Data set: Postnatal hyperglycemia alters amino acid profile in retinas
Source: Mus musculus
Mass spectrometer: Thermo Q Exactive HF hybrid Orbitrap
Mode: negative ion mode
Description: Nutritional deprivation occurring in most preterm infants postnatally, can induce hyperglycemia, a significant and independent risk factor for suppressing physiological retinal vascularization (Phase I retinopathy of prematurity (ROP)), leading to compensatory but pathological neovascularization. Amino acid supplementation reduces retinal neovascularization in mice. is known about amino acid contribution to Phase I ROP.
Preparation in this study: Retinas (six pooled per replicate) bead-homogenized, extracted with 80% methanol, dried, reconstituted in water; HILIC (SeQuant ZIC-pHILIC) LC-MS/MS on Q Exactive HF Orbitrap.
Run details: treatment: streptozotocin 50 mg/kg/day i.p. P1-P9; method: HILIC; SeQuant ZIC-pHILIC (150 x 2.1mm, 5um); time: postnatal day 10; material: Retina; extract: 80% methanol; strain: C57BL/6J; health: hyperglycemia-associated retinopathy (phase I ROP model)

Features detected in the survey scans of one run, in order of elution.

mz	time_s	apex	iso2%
92.0243	895	3.5e4	-
232.8739	895	3.1e4	-
97.0110	895	2.6e4	-
290.9674	896	2.6e4	-
254.8561	896	1.9e4	-
576.7576	896	1.8e4	-
330.8510	896	1.6e4	-
434.8355	897	2.1e4	-
314.8859	897	1.9e4	-
196.8843	897	1.7e4	-
96.9851	897	1.7e4	-
238.8909	899	6.4e4	-
254.9033	899	4.1e4	-
93.0177	899	4.1e4	-
214.9683	899	3.3e4	-
358.8406	899	2.4e4	-
456.8177	899	1.8e4	-
96.9762	900	1.2e5	-
158.9335	900	8.2e4	-
270.9251	900	7.6e4	-
336.8679	900	4.6e4	-
360.0243	900	3.1e4	-
147.0288	900	2.8e4	-
260.8730	900	2.7e4	-
209.0296	900	2.3e4	-
216.9182	901	1.0e5	-
293.9970	901	6.9e4	-
224.9058	901	2.7e4	-
192.9090	901	2.4e4	-
314.8955	901	2.0e4	-
96.9507	901	1.8e4	-
190.9703	903	1.3e5	-
191.0657	903	1.3e5	-
372.9707	903	1.2e5	-
338.9885	903	8.2e4	-
238.9004	903	5.3e4	-
310.9691	903	3.5e4	-
262.0566	903	3.5e4	-
371.9744	903	3.2e4	-
260.8826	903	2.2e4	-
336.8775	903	1.6e4	-
217.0155	903	1.6e4	-
98.9656	904	2.7e4	-
87.0076	906	7.2e4	-
91.0381	906	1.8e4	-
213.0010	907	9.2e4	-
234.9831	907	3.5e4	-
91.0055	907	1.7e4	-
80.9640	908	6.2e4	-
310.9783	908	3.6e4	-
332.9603	908	2.9e4	-
96.9514	908	1.6e4	-
191.0666	910	1.5e5	-
604.0706	910	7.1e4	-
87.0076	910	7.0e4	-
246.9769	910	2.0e4	-
205.0345	911	4.4e4	-
93.0178	911	4.2e4	-
96.9857	911	1.8e4	-
166.0534	914	9.0e4	-
93.0178	915	4.3e4	-
94.9963	915	2.5e4	-
176.9350	915	1.9e4	-
91.0384	916	1.8e4	-
368.9993	918	2.4e4	-
230.5292	919	1.1e5	-
190.9699	919	9.4e4	-
462.0670	919	8.4e4	-
194.9456	919	5.2e4	-
484.0488	921	1.6e4	-
191.0668	925	1.1e5	-
118.9504	925	5.0e4	-
140.0108	925	5.0e4	-
94.9630	926	2.5e4	-
174.9461	927	9.1e4	-
740.1873	927	1.6e4	-
152.9261	929	5.0e4	-
91.0386	930	1.7e4	-
96.9857	932	1.6e4	-
154.9645	933	4.8e4	-
238.9099	933	3.2e4	-
216.9279	936	6.2e4	-
422.0875	936	3.0e4	-
161.0082	936	2.9e4	-
117.0182	937	9.7e4	-
136.9611	939	4.2e4	-
93.0177	939	4.1e4	-
158.9431	940	1.2e5	-
114.9352	941	5.2e4	-
180.9511	943	3.3e4	-
93.0178	946	4.4e4	-
94.9960	946	2.7e4	-
236.9209	946	2.1e4	-
91.0365	946	1.7e4	-
304.0607	947	3.6e4	-
252.9240	948	1.7e4	-
254.8750	950	1.6e4	-
190.9706	951	5.6e4	-
191.0651	951	3.1e4	-
260.8921	951	2.8e4	-
196.9281	952	3.0e4	-
91.0388	952	1.7e4	-
94.9625	954	2.7e4	-
147.0288	955	5.6e4	-
191.0672	958	3.6e4	-
129.0182	959	7.0e4	-
190.9722	959	2.8e4	-
94.9631	961	2.7e4	-
579.0277	962	1.3e5	4
114.9352	962	5.6e4	-
248.0231	962	5.1e4	-
93.0178	962	3.7e4	-
98.9657	962	2.4e4	-
289.0098	964	1.9e4	-
191.0655	965	2.8e4	-
170.9960	965	1.8e4	-
521.9838	968	4.6e4	-
165.0395	968	2.9e4	-
601.0098	968	2.1e4	-
98.9657	968	1.9e4	-
208.9340	970	2.5e4	-
240.8704	972	3.8e4	-
175.0240	972	3.4e4	-
238.8697	972	2.7e4	-
116.9818	972	2.3e4	-
242.8724	972	1.6e4	-
201.1350	973	8.9e4	-
235.9532	973	8.7e4	-
258.8910	973	3.7e4	-
234.8717	973	2.5e4	-
140.9770	973	1.8e4	-
154.0612	975	3.6e4	-
237.8708	975	2.9e4	-
313.9309	975	2.3e4	-
93.0178	977	3.8e4	-
174.9539	977	3.2e4	-
94.9963	977	2.8e4	-
114.9352	979	5.1e4	-
224.9153	980	7.5e4	-
134.9720	980	2.0e4	-
124.0063	982	1.2e5	-
264.9082	983	3.3e4	-
94.9960	983	2.7e4	-
280.8732	983	2.5e4	-
188.9386	986	7.5e4	-
173.9566	988	4.9e4	-
93.0178	988	4.0e4	-
98.9657	988	2.4e4	-
254.0151	988	1.8e4	-
232.9243	990	4.2e4	-
94.9625	990	2.6e4	-
192.9188	991	4.9e4	-
154.9464	993	6.0e4	-
122.9664	997	5.7e4	-
94.9963	997	2.6e4	-
156.9421	998	1.4e5	-
184.9672	998	6.0e4	-
262.9072	998	4.1e4	-
93.0178	998	3.9e4	-
228.9314	999	7.3e4	-
91.0365	999	1.9e4	-
206.9493	999	1.8e4	-
94.9960	1001	2.6e4	-
196.9348	1001	2.1e4	-
98.9656	1001	1.9e4	-
146.9649	1001	1.8e4	-
91.0389	1001	1.7e4	-
346.8451	1001	1.7e4	-
162.9591	1002	1.2e5	-
222.9144	1002	7.9e4	-
294.9033	1002	2.1e4	-
166.9565	1004	4.3e4	-
328.8792	1004	2.6e4	-
194.9390	1004	2.0e4	-
196.9281	1005	2.2e4	-
194.9051	1008	1.0e5	-
195.9051	1008	1.7e4	-
98.9656	1009	2.0e4	-
93.0178	1011	3.7e4	-
106.0399	1012	6.9e4	-
91.0050	1012	1.9e4	-
107.0351	1012	1.6e4	-
483.9852	1014	2.5e4	-
440.0210	1015	6.2e4	-
462.0031	1015	4.2e4	-
365.0294	1015	2.2e4	-
407.9899	1015	2.2e4	-
114.9352	1016	6.2e4	-
93.0177	1016	4.5e4	-
191.0669	1016	3.2e4	-
344.0484	1016	1.6e4	-
320.1638	1018	1.4e5	-
319.9567	1018	1.4e5	-
294.9930	1018	4.6e4	-
521.5526	1018	1.7e4	-
419.9874	1020	1.1e5	-
128.0341	1020	7.5e4	-
502.0134	1020	3.7e4	-
478.0059	1020	2.5e4	-
302.1451	1020	2.4e4	-
